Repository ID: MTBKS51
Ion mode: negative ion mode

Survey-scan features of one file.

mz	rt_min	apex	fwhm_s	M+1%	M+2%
103.917	2.97	1.1e1	5	-	-
112.988	2.97	8.1e0	4	-	-
190.923	2.97	7.1e0	4	-	-
134.861	3.00	1.4e1	4	-	-
132.869	3.00	1.1e1	5	-	-
117.936	3.00	8.5e0	3	-	-
1153.395	3.01	4.1e1	3	-	-
183.012	3.01	1.9e1	3	-	-
977.327	3.01	1.6e1	4	-	-
1189.342	3.01	7.0e0	3	-	-
322.093	3.03	4.9e1	3	-	-
134.990	3.04	6.1e0	5	-	-
306.076	3.08	3.8e1	4	-	-
102.948	3.08	1.7e1	5	-	-
612.152	3.08	6.1e0	3	-	-
408.038	3.09	5.6e1	3	-	-
115.918	3.09	9.1e0	4	-	-
750.117	3.09	6.1e0	3	-	-
462.018	3.10	3.3e1	4	-	-
290.986	3.12	5.2e1	3	-	-
421.342	3.12	4.8e1	2	-	-
1322.058	3.12	4.6e1	3	-	-
421.517	3.12	4.1e1	2	-	-
372.042	3.12	3.9e1	5	-	-
993.972	3.12	3.5e1	2	-	-
857.089	3.12	3.4e1	5	-	-
490.000	3.12	2.9e1	4	-	-
179.883	3.12	2.1e1	3	-	-
887.166	3.12	1.6e1	3	-	-
812.056	3.12	1.4e1	2	-	-
210.897	3.12	1.3e1	5	-	-
991.966	3.13	5.4e1	3	-	-
520.959	3.13	4.2e1	5	-	-
903.008	3.13	3.8e1	4	-	-
1288.085	3.13	3.8e1	3	-	-
152.893	3.14	3.4e1	3	-	-
517.936	3.14	2.8e1	2	-	-
557.903	3.14	2.7e1	3	-	-
546.911	3.14	2.3e1	4	-	-
345.912	3.15	3.6e1	2	-	-
474.001	3.16	2.8e1	2	-	-
183.013	3.16	1.8e1	9	-	-
116.925	3.17	2.2e1	6	-	-
101.025	3.17	1.9e1	4	-	-
445.039	3.17	1.0e1	3	-	-
160.894	3.17	4.1e0	4	-	-
1475.531	3.20	1.8e1	3	-	-
1473.494	3.20	4.4e1	4	-	-
116.930	3.20	2.1e1	3	-	-
552.087	3.20	1.2e1	5	-	-
134.867	3.20	8.4e0	3	-	-
385.107	3.21	5.1e1	3	-	-
500.128	3.21	2.5e1	4	-	-
108.021	3.21	2.1e1	3	-	-
710.077	3.21	1.9e1	2	-	-
484.137	3.22	5.4e1	3	-	-
372.097	3.22	3.8e1	2	-	-
207.028	3.22	1.4e1	3	-	-
135.042	3.23	3.3e1	3	-	-
338.095	3.26	8.1e0	5	-	-
568.075	3.26	1.1e1	4	-	-
437.051	3.27	1.7e1	6	-	-
102.945	3.27	1.5e1	12	-	-
285.060	3.28	5.6e1	3	-	-
1473.539	3.28	1.1e1	3	-	-
132.866	3.28	6.7e0	5	-	-
168.837	3.28	5.1e0	5	-	-
388.070	3.29	5.9e1	3	-	-
103.921	3.29	9.1e0	6	-	-
178.978	3.29	6.1e0	5	-	-
174.832	3.30	7.1e0	5	-	-
134.864	3.31	1.3e1	3	-	-
306.070	3.31	9.8e0	6	-	-
134.990	3.33	6.6e0	6	-	-
593.129	3.34	1.6e1	3	-	-
335.131	3.34	4.1e0	4	-	-
183.009	3.35	1.2e1	7	-	-
784.152	3.37	2.6e1	7	-	-
194.926	3.39	3.9e1	3	-	-
152.894	3.39	3.6e1	4	-	-
1091.047	3.39	2.8e1	3	-	-
241.001	3.39	2.8e1	5	-	-
641.048	3.39	2.5e1	5	-	-
421.038	3.39	2.3e1	4	-	-
115.921	3.39	9.1e0	3	-	-
1000.064	3.39	8.1e0	3	-	-
128.930	3.39	7.1e0	4	-	-
996.064	3.40	4.2e1	3	-	-
821.162	3.40	3.1e1	3	-	-
1092.077	3.40	2.6e1	4	-	-
448.562	3.40	2.4e1	3	-	-
195.035	3.40	2.0e1	3	-	-
477.028	3.41	5.6e1	4	-	-
545.007	3.41	5.4e1	3	-	-
345.909	3.41	3.9e1	4	-	-
935.067	3.41	3.4e1	3	-	-
517.004	3.42	2.7e1	4	-	-
367.084	3.42	1.0e1	3	-	-
448.386	3.42	1.9e1	4	-	-
153.017	3.43	2.2e1	4	-	-
